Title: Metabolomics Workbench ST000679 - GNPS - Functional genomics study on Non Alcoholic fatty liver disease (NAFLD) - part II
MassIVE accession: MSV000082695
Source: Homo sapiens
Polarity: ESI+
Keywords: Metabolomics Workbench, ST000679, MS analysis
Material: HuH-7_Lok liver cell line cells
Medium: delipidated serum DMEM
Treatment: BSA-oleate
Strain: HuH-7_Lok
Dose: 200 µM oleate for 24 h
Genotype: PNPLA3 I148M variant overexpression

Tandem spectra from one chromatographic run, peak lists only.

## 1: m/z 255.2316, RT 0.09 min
239.1490 41
238.1673 38
238.1203 21
237.2133 85
237.1762 37
225.1275 31
219.2008 44
213.1669 24
213.1561 47
213.1256 33
213.1091 50
213.0821 100
196.1390 28
195.9554 20
182.1026 23
172.9834 48
171.0715 34
170.0748 21
168.1123 30
154.0981 34
154.0829 40
151.0509 21
128.0317 23
127.0843 30
126.0877 36
126.0683 21
121.0974 36
112.0353 34
110.0220 24
109.0947 27
97.0619 34
95.0814 20
88.1099 41
84.0775 24
69.0687 22
59.0620 48

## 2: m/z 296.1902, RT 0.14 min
279.1504 20
205.0793 18
149.0186 100
121.0248 3

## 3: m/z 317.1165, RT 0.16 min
317.1154 100
300.2745 3
300.2533 6
299.2328 3
299.1584 3
298.9472 3
282.2413 4
275.9754 2
275.1565 4
274.9706 3
258.2513 5
257.9680 6
257.1523 2
257.0119 3
256.9644 92
254.2143 2
246.2228 3
216.9452 3
215.9631 2
214.9547 3
214.8617 2
213.9617 2
197.0481 2
196.9684 2
196.9442 5
154.9305 4
136.9309 4
128.9523 3
98.9753 9
88.1125 4
59.0620 6

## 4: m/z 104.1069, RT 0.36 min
104.1047 100
60.0814 50
59.0737 3
58.0658 39

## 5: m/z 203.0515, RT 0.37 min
203.0527 43
188.1319 3
120.9655 100
104.9929 3

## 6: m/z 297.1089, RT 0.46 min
280.1657 52
280.1268 4
280.0863 4
279.2449 6
279.2279 8
279.1899 8
279.1164 9
269.1581 3
261.1568 4
256.2630 4
255.1564 4
237.9894 4
236.9913 6
223.1346 3
223.1048 5
223.0279 7
223.0129 6
222.9872 100
209.0574 3
206.0897 24
205.0894 6
192.0260 6
185.0236 5
150.0261 75
149.0225 75
138.9368 7
136.9374 5
135.0817 12
134.0633 5
133.0652 46
116.8902 9
114.8904 16
112.8961 8
107.0888 6
105.1110 8
105.0702 3

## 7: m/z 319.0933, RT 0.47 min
274.9075 9
258.9903 8
236.9151 35
234.9171 17
221.0686 3
220.9406 46
220.9043 10
218.9422 27
188.1756 6
146.1203 3
138.9379 100
136.9394 71
122.9230 7
94.9294 7

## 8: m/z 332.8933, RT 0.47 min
332.8936 35
234.9166 87
136.9396 100

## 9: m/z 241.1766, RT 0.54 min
241.1800 63
223.1698 13
223.1265 9
209.0608 6
205.1557 3
200.0644 5
200.0522 3
200.0237 15
195.1727 2
193.1084 2
183.1405 3
183.1119 3
181.0280 7
180.9779 20
165.0855 4
163.0682 4
159.0328 9
159.0150 3
158.9963 17
145.0982 3
140.0029 54
127.0875 2
123.1177 4
120.0106 4
111.0860 3
107.0818 3
98.9760 100
91.0534 2
84.0826 3
69.0736 3
54.9869 4

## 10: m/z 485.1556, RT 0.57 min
485.1577 100
468.3420 1
468.1488 1
425.1527 2
425.1220 3
327.0740 1
284.1721 1
239.0751 1
138.1334 1
124.9966 1
102.0922 1
99.0933 2
71.0611 25

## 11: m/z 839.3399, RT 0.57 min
839.3394 14
453.1663 100
425.1354 33

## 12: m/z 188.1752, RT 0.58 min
188.1756 100
171.1490 59
170.1657 2
117.1027 13
100.0766 71
72.0824 75
72.0455 6
58.0673 2

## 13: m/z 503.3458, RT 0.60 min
501.7069 4
415.2104 5
89.1088 100
88.1129 69
72.0821 46

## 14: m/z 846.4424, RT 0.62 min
846.4421 24
432.2376 52
415.2110 100
397.2020 2
295.1176 2
281.1382 8
135.0801 3
119.0856 12

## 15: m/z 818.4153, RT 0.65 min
818.4127 41
432.2381 50
415.2119 100
404.2103 10
387.1817 28
281.1367 5
135.0789 2
119.0852 9

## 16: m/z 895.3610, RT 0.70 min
895.3676 44
481.1614 100
480.1711 2
455.1673 3
453.1650 75
437.1912 2

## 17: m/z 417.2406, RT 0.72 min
399.2040 3
297.1241 2
283.1447 4
282.1414 3
137.0862 3
136.0836 7
135.0799 11
133.0642 2
121.0924 18
120.0890 66
119.0856 100
117.0690 2
107.0853 3
91.0554 2

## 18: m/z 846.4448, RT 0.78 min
846.4415 19
432.2377 32
415.2109 100
281.1382 6
135.0801 2
119.0857 9

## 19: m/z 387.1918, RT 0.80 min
387.1951 100
370.1871 55
331.1304 81
327.0736 2
314.1230 36
313.1210 11
275.0697 9
258.0630 3
257.0563 2
231.0793 5
227.0448 2
175.0149 32
83.0499 4

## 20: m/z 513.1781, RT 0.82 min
513.1754 100
455.1603 1
453.1559 40
437.1830 2
415.2105 4
379.1082 6
379.0854 1
319.0880 6
289.0911 1
289.0718 2
275.0574 1
259.0661 2
247.0674 1
245.0469 2
245.0261 1
233.0490 3
229.0591 2
217.0540 3
215.0375 2
185.0121 1
167.0002 1
124.9912 1
119.0871 1
99.0933 2
98.9760 1

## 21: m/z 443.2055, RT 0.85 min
443.2110 100
398.2022 5
383.1761 2
360.9485 2
309.1364 4
301.1375 2
291.1258 7
278.9657 2
264.1280 4
184.0717 2
147.1157 3
135.0820 5
129.0553 2
119.0848 79
117.0690 3
111.0444 2
107.0854 3
59.0625 30

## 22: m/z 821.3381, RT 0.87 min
453.1670 100
437.1944 25
407.1821 20
407.1406 14

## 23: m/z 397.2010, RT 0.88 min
397.2037 100
380.3085 6
380.2147 2
379.3148 2
362.2484 2
337.2091 3
315.1340 4
263.1319 11
245.1139 2
217.1197 2
207.1053 3
199.1125 2
171.1191 2
159.1206 2
135.0797 7
133.0644 10
129.0531 2
119.0857 80
117.0675 2
107.0874 2

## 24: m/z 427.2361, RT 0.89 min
427.2357 100
410.3209 3
133.0840 1
119.0843 1
59.0630 20

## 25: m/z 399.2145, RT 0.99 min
381.2981 5
343.1298 100
338.9658 6
317.1124 15
298.1671 2
298.1003 2
287.0682 20
283.1148 6
264.0972 2
250.0935 11
235.1440 6
227.0473 10
175.0165 3
136.0628 5
133.1031 2
119.0855 21
83.0506 4
59.0628 2

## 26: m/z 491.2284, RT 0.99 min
491.2299 100
474.2761 1
456.2390 4
438.3092 1
432.2271 1
432.2104 1
431.2168 2
431.0908 1
430.9618 1
414.1927 1
409.1654 2
408.1938 1
386.8748 1
340.1965 1
221.1366 1
177.1288 1
136.0842 1
135.0846 1
133.0720 1
59.0623 13

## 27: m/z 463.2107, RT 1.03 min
463.2081 100
454.8323 4
446.2344 4
446.2076 2
446.1141 10
430.1054 2
428.2245 8
422.1729 7
405.0263 2
381.1344 2
381.1172 2
381.1028 2
380.9499 3
365.1329 1
351.0661 2
343.2218 1
342.9825 3
342.0176 7
330.1196 4
329.1114 2
193.0423 1
59.0624 14

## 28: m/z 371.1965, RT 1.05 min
371.1989 100
354.2054 2
353.2285 2
315.1375 14
275.2799 2
268.2639 12
203.1417 2
185.1322 3
175.0153 5
129.0526 2
119.0850 3
59.0629 80

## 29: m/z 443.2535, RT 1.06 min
443.2525 100
426.3448 4
426.2895 7
398.2082 47
383.2908 5
383.1374 8
382.8405 2
382.1683 7
360.9631 8
342.2157 2
342.0930 5
301.1431 15
285.1731 11
278.9602 7
264.1290 17
263.1285 24
203.1086 6
200.9910 4
182.9787 3
147.1115 7
135.0833 11
134.0612 2
130.0583 4
120.0922 2
119.0839 21
114.1342 2
111.0425 3
83.0846 2
59.0636 32

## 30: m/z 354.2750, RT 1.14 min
354.2774 100
337.2838 56
337.1977 3
336.2847 2
319.2691 3
319.2234 13
319.1720 4
313.1590 4
271.9384 4
271.1353 4
253.1484 10
207.1788 2
201.1631 2
197.1273 13
196.1283 10
187.1003 3
183.0789 3
175.1382 5
159.1172 4
149.0939 2
137.1316 2
135.1123 3
103.0691 3
90.0660 3
88.1124 98
59.0630 2
59.0496 2
57.0703 3

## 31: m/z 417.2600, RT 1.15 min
417.2603 100
400.2428 1
400.2135 3
399.3230 37
399.2088 2
381.3395 2
381.3150 14
357.2267 1
335.1229 6
303.2729 2
271.2155 1
269.1877 3
257.1894 2
253.2031 2
235.2063 2
229.1567 2
223.2066 1
215.1363 1
199.1489 2
191.1789 2
185.1357 2
177.1264 4
175.1515 1
163.1132 2
161.1320 1
159.1163 1
145.0998 2
133.1028 3
123.1220 2
121.0962 2
121.0645 1
120.0878 2
119.0851 2
97.0638 2
69.0712 1
59.0675 1

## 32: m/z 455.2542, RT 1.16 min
455.2528 100
414.2654 2
402.3529 2
373.1391 1
119.0843 1
59.0627 40

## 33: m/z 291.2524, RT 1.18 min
274.2003 7
274.1841 35
273.2275 32
273.1321 4
256.1854 27
232.1812 7
231.0588 3
230.9709 10
204.1218 6
184.9910 3
184.9162 24
172.1083 9
159.0267 11
151.0951 100
149.0214 11
142.0833 3
133.0812 18
133.0721 8
121.1131 7
89.0603 39
85.1042 19
71.0868 11
57.0734 22

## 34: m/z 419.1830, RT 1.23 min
419.1814 100
402.2831 1
401.3480 2
389.1809 2
383.3239 1
378.1471 1
367.7251 1
359.2115 2
358.9587 1
339.2885 2
293.1760 1
275.1684 1
268.1421 1
230.1176 1
212.1112 1
185.0777 1
184.0721 15
152.1119 1
149.0260 3
116.0176 1
67.0582 1
59.0632 1

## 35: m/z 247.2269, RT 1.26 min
229.1602 70
229.1452 14
212.1381 53
173.1341 24
173.0969 24
124.0825 41
105.0005 9
89.0557 100
81.0743 33
71.0905 16
59.0599 11
57.0708 63

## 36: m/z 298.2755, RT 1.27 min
281.2366 9
281.2068 5
281.1687 13
281.1458 4
280.2623 100
263.2467 8
262.2542 11
256.9626 55
256.1712 4
250.2547 6
239.1104 11
211.1476 5
207.0921 8
206.0811 12
205.0822 4
197.0957 3
196.9541 10
196.9147 10
194.0954 3
193.1089 5
166.0979 4
151.0286 35
150.0247 41
149.0246 25
142.0836 7
136.9335 3
136.9235 3
136.0574 3
127.0883 6
119.0855 3
102.1262 7
101.0631 4
98.9741 6
81.0699 4
69.0695 3
59.0620 6

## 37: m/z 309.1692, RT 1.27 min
309.1684 8
292.2561 100
291.2550 3
291.2371 5
273.1034 3
249.1155 8
231.1018 13
201.0864 4
187.1100 2
159.1174 7
152.0990 28
151.0958 48
134.0894 3
133.0855 4
133.0637 15
131.0819 3
90.0656 6
89.0623 12
86.1089 2
71.0853 4
57.0735 3

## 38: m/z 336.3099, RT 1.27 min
336.3082 100
319.2687 10
319.2372 5
319.1993 3
301.1975 4
301.1555 5
295.1813 2
295.1558 1
291.2567 17
279.1036 2
275.2313 5
263.1762 5
249.1883 1
227.1636 1
203.1011 1
196.1304 2
195.1210 11
151.0928 16
146.1057 3
134.0829 2
133.0817 4
101.1007 6
89.0590 2
88.1109 5
84.0786 2
69.0722 2
59.0617 2
57.0721 1

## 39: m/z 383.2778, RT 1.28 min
383.2769 12
366.2268 10
325.2265 4
322.9844 6
301.1429 100
271.1458 9
249.1123 11
233.1194 4
231.1182 5
231.0967 7
201.0836 2
187.1110 2
184.0724 6
177.1180 2
175.1097 2
163.1464 4
159.1126 3
157.1000 8
151.0754 3
133.0645 18
131.0837 2
119.0848 4
81.0698 4
59.0663 2

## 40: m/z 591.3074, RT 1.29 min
591.3055 100
574.4014 32
574.3721 2
532.2793 3
532.2451 2
531.3062 7
531.1429 8
449.1485 3
448.2575 4
317.2505 3
314.2773 2
313.2329 43
312.2513 2
292.2392 12
291.2303 5
291.2142 2
280.1594 4
274.2148 2
247.2012 2
177.1321 2
133.0882 5
121.0672 2
89.0615 2
59.0630 8
